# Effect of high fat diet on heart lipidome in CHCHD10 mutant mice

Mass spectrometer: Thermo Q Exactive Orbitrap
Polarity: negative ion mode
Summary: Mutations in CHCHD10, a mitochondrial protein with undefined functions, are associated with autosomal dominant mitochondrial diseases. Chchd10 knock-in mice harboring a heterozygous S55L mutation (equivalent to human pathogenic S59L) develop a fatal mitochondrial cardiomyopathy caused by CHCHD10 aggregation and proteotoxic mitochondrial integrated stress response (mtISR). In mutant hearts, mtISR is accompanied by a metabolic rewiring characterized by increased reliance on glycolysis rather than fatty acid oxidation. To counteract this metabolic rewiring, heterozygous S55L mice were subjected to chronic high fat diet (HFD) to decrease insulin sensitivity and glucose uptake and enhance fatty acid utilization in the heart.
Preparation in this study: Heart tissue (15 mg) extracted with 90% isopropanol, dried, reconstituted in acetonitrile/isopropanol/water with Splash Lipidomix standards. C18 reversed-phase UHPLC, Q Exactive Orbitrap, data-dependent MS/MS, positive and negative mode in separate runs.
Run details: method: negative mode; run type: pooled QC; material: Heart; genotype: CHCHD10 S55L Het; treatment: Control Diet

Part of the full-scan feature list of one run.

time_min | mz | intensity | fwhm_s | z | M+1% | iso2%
14.44 | 858.6066 | 2.1e5 | 9 | - | - | -
14.44 | 955.4898 | 1.4e5 | 7 | - | - | -
14.44 | 650.9468 | 1.2e5 | 4 | - | - | -
14.45 | 793.5009 | 5.0e5 | 9 | 1 | 59 | -
14.45 | 1165.9863 | 4.5e5 | 36 | - | - | -
14.45 | 987.4759 | 3.6e5 | 11 | - | - | -
14.45 | 214.3820 | 2.3e5 | 9 | - | - | -
14.45 | 1055.4608 | 1.4e5 | 9 | - | - | -
14.46 | 588.4659 | 5.3e5 | 9 | - | - | -
14.46 | 917.4757 | 1.7e5 | 6 | - | - | -
14.46 | 214.5074 | 1.1e5 | 8 | - | - | -
14.47 | 993.4920 | 4.7e5 | 8 | - | - | -
14.48 | 1010.4792 | 1.5e5 | 9 | - | - | -
14.48 | 998.4453 | 1.4e5 | 7 | 1 | 87 | -
14.48 | 943.4963 | 4.2e5 | 7 | 1 | 31 | -
14.48 | 271.0452 | 1.6e5 | 3 | - | - | -
14.48 | 294.1784 | 1.4e5 | 6 | - | - | -
14.49 | 994.4946 | 2.6e5 | 9 | - | - | -
14.49 | 892.5306 | 2.1e5 | 5 | - | - | -
14.49 | 589.4692 | 1.7e5 | 9 | - | - | -
14.50 | 927.5096 | 4.2e5 | 11 | - | - | -
14.51 | 835.5231 | 2.3e5 | 16 | - | - | -
14.51 | 878.4944 | 1.8e5 | 7 | - | - | -
14.51 | 1009.4671 | 1.4e5 | 11 | - | - | -
14.52 | 826.5535 | 6.3e5 | 17 | - | - | -
14.52 | 289.0553 | 1.6e5 | 2 | - | - | -
14.52 | 634.8806 | 1.3e5 | 3 | - | - | -
14.52 | 309.1700 | 1.2e5 | 6 | - | - | -
14.52 | 279.0716 | 1.1e5 | 19 | - | - | -
14.52 | 893.5321 | 9.7e4 | 8 | - | - | -
14.52 | 1025.4648 | 8.1e4 | 14 | - | - | -
14.52 | 217.5970 | 1.3e5 | 4 | - | - | -
14.53 | 231.9312 | 5.1e5 | 67 | - | - | -
14.53 | 983.4586 | 2.5e5 | 12 | - | - | -
14.53 | 981.5037 | 1.8e5 | 11 | - | - | -
14.53 | 985.4595 | 1.3e5 | 9 | - | - | -
14.53 | 221.1538 | 1.0e5 | 11 | - | - | -
14.54 | 736.4918 | 5.7e5 | 14 | 1 | 49 | -
14.54 | 1013.4915 | 4.8e5 | 11 | - | - | -
14.54 | 1466.9692 | 1.9e5 | 7 | - | - | -
14.56 | 931.5331 | 9.1e4 | 4 | - | - | -
14.56 | 1003.4896 | 1.6e5 | 12 | - | - | -
14.56 | 1165.7184 | 1.2e5 | 6 | - | - | -
14.57 | 941.4885 | 4.0e5 | 20 | - | - | -
14.57 | 827.5609 | 2.3e5 | 12 | - | - | -
14.57 | 1036.4947 | 2.0e5 | 4 | - | - | -
14.58 | 851.5624 | 2.4e5 | 5 | - | - | -
14.58 | 1024.4607 | 1.5e5 | 10 | - | - | -
14.58 | 970.5160 | 1.5e5 | 9 | - | - | -
14.58 | 249.9774 | 1.2e5 | 6 | - | - | -
14.59 | 1266.9820 | 2.0e5 | 17 | - | - | -
14.59 | 1015.4960 | 1.3e5 | 7 | - | - | -
14.60 | 1081.4781 | 2.2e5 | 6 | - | - | -
14.60 | 1035.4819 | 1.4e5 | 10 | - | - | -
14.60 | 1197.7454 | 1.3e5 | 9 | 1 | 74 | -
14.60 | 220.7628 | 9.2e4 | 9 | - | - | -
14.61 | 968.5105 | 7.6e5 | 13 | 1 | 54 | -
14.61 | 953.5273 | 4.7e5 | 13 | 1 | 32 | -
14.61 | 887.5449 | 3.9e5 | 11 | - | - | -
14.61 | 967.4949 | 3.0e5 | 10 | - | - | -
14.61 | 799.5375 | 1.7e5 | 5 | - | - | -
14.61 | 984.4584 | 1.5e5 | 4 | - | - | -
14.61 | 889.5196 | 1.5e5 | 5 | - | - | -
14.61 | 982.4501 | 1.2e5 | 4 | - | - | -
14.61 | 233.0658 | 1.1e5 | 2 | - | - | -
14.62 | 745.5495 | 1.0e6 | 12 | 1 | 43 | -
14.62 | 1019.5081 | 4.9e5 | 13 | 1 | 62 | 29
14.62 | 768.4966 | 3.1e5 | 10 | 1 | 74 | -
14.62 | 220.8854 | 2.9e5 | 12 | - | - | -
14.62 | 1014.4952 | 2.4e5 | 11 | - | - | -
14.62 | 763.5027 | 2.3e5 | 9 | - | - | -
14.62 | 1092.6001 | 1.3e5 | 8 | - | - | -
14.62 | 670.4537 | 1.2e5 | 5 | - | - | -
14.63 | 848.5439 | 7.7e5 | 11 | - | - | -
14.63 | 221.0110 | 1.1e5 | 8 | - | - | -
14.63 | 890.4499 | 1.2e5 | 11 | - | - | -
14.64 | 896.4663 | 2.0e5 | 2 | 1 | 51 | -
14.64 | 764.4990 | 1.7e5 | 9 | - | - | -
14.64 | 294.1781 | 9.3e4 | 7 | - | - | -
14.64 | 473.2811 | 8.3e4 | 5 | - | - | -
14.64 | 221.1366 | 8.2e4 | 11 | - | - | -
14.65 | 762.4981 | 9.9e5 | 11 | - | - | -
14.65 | 1271.7457 | 6.0e5 | 10 | 1 | 75 | 31
14.65 | 849.5475 | 4.2e5 | 12 | - | - | -
14.65 | 248.9209 | 1.4e5 | 9 | - | - | -
14.66 | 828.4790 | 6.7e5 | 11 | 1 | 63 | -
14.66 | 924.5750 | 3.7e5 | 10 | - | - | -
14.66 | 1087.4943 | 1.4e5 | 13 | - | - | -
14.66 | 1166.9889 | 1.1e5 | 13 | - | - | -
14.67 | 765.5031 | 1.2e5 | 3 | - | - | -
14.67 | 1082.4805 | 1.2e5 | 4 | - | - | -
14.67 | 235.9250 | 1.0e5 | 2 | - | - | -
14.67 | 797.5333 | 9.9e5 | 12 | 1 | 61 | -
14.67 | 776.5348 | 5.3e5 | 12 | 1 | 20 | -
14.67 | 669.4495 | 2.7e5 | 13 | - | - | -
14.67 | 1261.7181 | 1.7e5 | 5 | 1 | 64 | -
14.67 | 1037.4989 | 1.1e5 | 8 | - | - | -
14.67 | 846.4707 | 1.1e5 | 7 | - | - | -
14.67 | 766.4996 | 1.0e5 | 3 | - | - | -
14.67 | 732.4816 | 9.0e4 | 3 | - | - | -
